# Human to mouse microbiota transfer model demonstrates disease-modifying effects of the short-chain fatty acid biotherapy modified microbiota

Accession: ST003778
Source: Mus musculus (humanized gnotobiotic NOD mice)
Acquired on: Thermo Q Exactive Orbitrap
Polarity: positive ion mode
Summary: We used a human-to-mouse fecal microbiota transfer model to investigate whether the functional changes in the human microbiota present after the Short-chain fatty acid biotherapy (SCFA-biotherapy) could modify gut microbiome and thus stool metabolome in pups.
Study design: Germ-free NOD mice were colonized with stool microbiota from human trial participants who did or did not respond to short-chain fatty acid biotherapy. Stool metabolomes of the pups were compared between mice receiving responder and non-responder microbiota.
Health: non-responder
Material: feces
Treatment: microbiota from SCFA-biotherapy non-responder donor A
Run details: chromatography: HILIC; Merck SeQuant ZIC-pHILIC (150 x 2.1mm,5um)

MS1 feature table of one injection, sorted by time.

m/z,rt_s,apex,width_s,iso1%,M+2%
232.1296,746,4.7e6,18,16,-
409.1817,746,3.3e6,16,-,-
413.1553,746,2.2e6,24,32,-
275.1605,746,1.7e6,17,-,-
248.1497,746,1.3e6,15,-,-
338.1441,746,1.1e6,29,-,-
368.2181,746,1.1e6,22,-,-
328.1392,747,3.0e6,19,-,-
385.1612,747,1.1e6,38,-,-
357.1787,748,4.5e6,21,-,-
152.0570,748,2.2e6,16,-,-
183.0963,748,1.6e6,21,-,-
331.1853,748,1.4e6,16,-,-
353.1707,748,1.4e6,35,-,-
385.1228,748,1.2e6,30,-,-
403.1812,748,1.1e6,37,-,-
246.1235,748,1.1e6,14,-,-
214.0715,749,3.5e6,47,-,-
253.1551,749,2.2e6,16,-,-
367.1504,749,2.1e6,30,-,-
211.1066,749,1.4e6,18,-,-
229.0812,749,1.0e6,25,-,-
234.1343,750,3.8e6,22,-,-
341.1344,750,1.7e6,42,-,-
373.1725,750,1.1e6,7,-,-
259.1398,750,1.1e6,5,-,-
180.1023,751,3.7e6,12,-,-
304.1034,751,2.3e6,75,-,-
284.1251,751,1.2e6,21,-,-
167.0918,751,1.1e6,15,-,-
222.1340,752,2.4e6,16,-,-
338.0827,752,1.7e6,21,-,-
372.1434,752,1.4e6,25,-,-
349.1608,752,1.1e6,36,-,-
199.0705,752,9.8e5,45,-,-
359.1612,752,9.8e5,27,-,-
116.0821,753,2.7e6,20,-,-
472.2808,753,2.3e6,41,-,-
254.1238,753,1.5e6,21,-,-
193.0903,753,1.5e6,25,-,-
245.1500,753,1.4e6,21,-,-
429.2004,753,1.1e6,10,-,-
307.0924,753,1.1e6,15,-,-
407.1658,753,4.7e6,15,27,-
222.0977,753,3.9e6,35,-,-
387.1731,753,1.4e6,32,-,-
377.1557,753,1.1e6,35,-,-
169.5952,753,1.0e6,6,-,-
343.1629,754,5.1e6,22,-,-
323.1604,754,2.3e6,21,-,-
513.2672,754,1.6e6,34,-,-
361.2083,754,1.6e6,49,-,-
365.1431,754,1.1e6,19,-,-
367.1869,754,1.0e6,11,-,-
366.1304,754,1.0e6,21,-,-
306.1580,755,2.9e6,15,-,-
327.1568,755,2.6e6,17,-,-
273.0019,755,2.1e6,15,-,-
224.0555,755,1.5e6,11,-,-
429.1443,756,2.8e6,19,-,-
246.0375,756,1.4e6,14,-,-
476.3295,756,1.4e6,38,-,-
271.1016,757,3.2e6,23,-,-
201.0875,757,2.4e6,52,-,-
219.1065,757,1.3e6,21,-,-
333.0789,757,1.1e6,15,-,-
416.1551,757,1.1e6,8,-,-
257.6393,757,1.0e6,27,-,-
116.0641,758,4.5e6,10,-,-
310.1504,758,3.5e6,24,-,-
200.0275,758,1.6e6,15,-,-
324.1150,758,1.3e6,15,-,-
185.0877,758,1.1e6,5,-,-
168.0658,758,9.8e5,18,-,-
231.1344,759,3.1e6,13,-,-
450.1238,759,2.9e6,20,-,-
427.2449,759,1.3e6,15,-,-
369.1647,759,1.2e6,32,-,-
222.0877,759,1.1e6,37,-,-
363.1776,759,1.1e6,17,-,-
117.0681,760,2.7e6,16,-,-
306.1380,760,2.5e6,21,-,-
160.0349,760,1.8e6,5,-,-
244.1297,760,1.8e6,25,-,-
368.1545,760,1.3e6,26,-,-
138.0527,761,4.0e6,15,-,-
391.1216,761,3.8e6,26,-,-
295.1241,761,3.6e6,27,-,-
197.1007,761,2.1e6,12,-,-
381.1651,761,1.8e6,24,-,-
383.1527,761,1.8e6,25,-,-
390.1877,761,1.7e6,16,-,-
219.1344,761,1.5e6,25,-,-
298.1146,761,1.3e6,21,-,-
327.1918,761,1.2e6,17,-,-
278.1535,762,4.7e6,16,-,-
475.3260,762,4.1e6,175,-,-
229.1549,762,2.3e6,15,-,-
200.1763,762,1.8e6,18,-,-
284.0991,762,1.8e6,16,-,-
